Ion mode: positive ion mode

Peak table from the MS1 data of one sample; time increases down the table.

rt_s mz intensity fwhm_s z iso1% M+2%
379 518.552 1.3e4 2 - - -
379 603.295 1.2e4 3 1 23 -
379 603.409 1.2e4 4 - - -
379 564.314 1.2e4 3 1 35 20
379 301.634 1.1e4 4 2 42 -
379 641.368 8.6e3 3 1 31 -
379 526.304 7.9e3 3 2 54 -
379 280.170 7.0e3 3 - - -
379 507.326 6.5e3 3 2 63 -
379 289.177 6.4e3 3 2 45 -
379 338.267 5.4e3 3 - - -
379 450.357 4.6e3 3 1 27 -
379 277.665 4.3e3 3 - - -
379 586.304 4.3e3 3 1 37 -
379 557.798 4.1e3 3 2 46 -
379 648.460 4.0e3 1 1 31 -
379 258.130 3.6e3 4 - - -
379 497.977 3.4e3 2 - - -
379 356.528 3.4e3 3 - - -
379 259.658 3.4e3 2 - - -
379 524.298 3.4e3 3 2 35 -
379 297.148 3.0e3 4 2 36 -
379 565.782 2.6e3 3 - - -
379 316.285 2.5e3 3 - - -
379 762.978 2.4e3 2 2 90 -
379 991.668 2.1e3 2 - - -
379 620.690 1.4e4 3 - - -
379 641.362 7.7e3 4 1 35 18
379 602.273 5.8e3 3 - - -
379 269.643 4.2e3 3 - - -
379 570.265 3.3e3 3 - - -
379 374.188 3.1e3 4 2 43 -
379 327.121 2.6e3 4 - - -
379 475.215 2.6e3 5 - - -
379 681.232 2.2e3 4 - - -
379 319.611 2.0e3 3 - - -
379 311.620 2.0e3 3 - - -
380 321.181 3.3e3 4 2 39 -
380 648.268 2.2e3 4 - - -
380 237.002 2.3e3 2 - - -
380 544.336 6.1e3 3 1 25 -
381 365.135 1.2e4 8 - - -
381 280.657 1.0e4 3 - - -
381 299.171 3.9e3 5 - - -
381 281.154 3.4e3 2 - - -
381 553.312 1.2e4 4 1 28 12
381 606.308 2.8e3 4 1 37 -
381 322.635 2.1e3 4 - - -
382 233.190 3.1e3 5 - - -
382 273.917 3.0e3 4 - - -
382 366.138 2.9e3 8 - - -
382 468.168 2.2e3 6 - - -
382 399.770 2.2e3 73 - - -
382 509.286 9.3e3 4 1 27 15
382 516.382 9.0e3 3 1 26 -
382 488.583 8.1e3 2 - - -
382 255.144 2.9e3 3 2 28 -
382 493.540 2.5e3 2 - - -
382 399.248 1.4e4 3 - - -
382 546.363 3.1e3 4 1 26 -
382 255.140 2.7e3 5 2 29 -
382 236.999 2.6e3 5 - - -
382 606.558 2.3e3 1 - - -
382 223.990 2.0e3 10 - - -
383 271.154 9.9e3 4 1 16 -
383 465.259 7.5e3 4 1 22 -
383 437.205 5.6e3 2 - - -
383 449.504 3.9e3 3 - - -
383 473.369 3.2e3 8 - - -
383 354.282 2.6e3 7 - - -
383 472.359 1.2e4 4 - - -
383 402.354 9.5e3 4 1 19 -
383 405.467 7.6e3 3 - - -
383 315.180 5.1e3 4 1 19 -
383 257.979 3.4e3 10 - - -
383 121.064 3.0e3 5 - - -
383 359.241 2.4e3 5 - - -
383 428.334 9.9e3 4 1 25 -
383 272.933 7.7e3 3 - - -
383 435.308 6.8e3 4 2 56 -
383 356.278 5.8e3 4 - - -
383 231.910 5.2e3 2 - - -
383 217.107 4.3e3 7 - - -
383 266.935 2.3e3 8 - - -
383 577.519 2.2e3 25 - - -
384 377.210 4.1e3 4 - - -
384 400.550 4.1e3 2 - - -
384 282.903 4.3e3 5 - - -
384 363.243 3.4e3 2 - - -
384 463.266 2.8e3 2 1 33 -
384 628.538 2.1e3 22 - - -
385 272.936 7.7e3 3 - - -
385 229.945 2.1e3 2 - - -
385 603.537 3.3e3 19 - - -
385 786.600 3.2e3 129 - - -
386 231.907 4.5e3 2 - - -
386 272.933 7.0e3 4 - - -
386 217.104 4.4e3 4 - - -
386 125.083 3.8e3 7 - - -
386 354.288 2.8e3 5 - - -
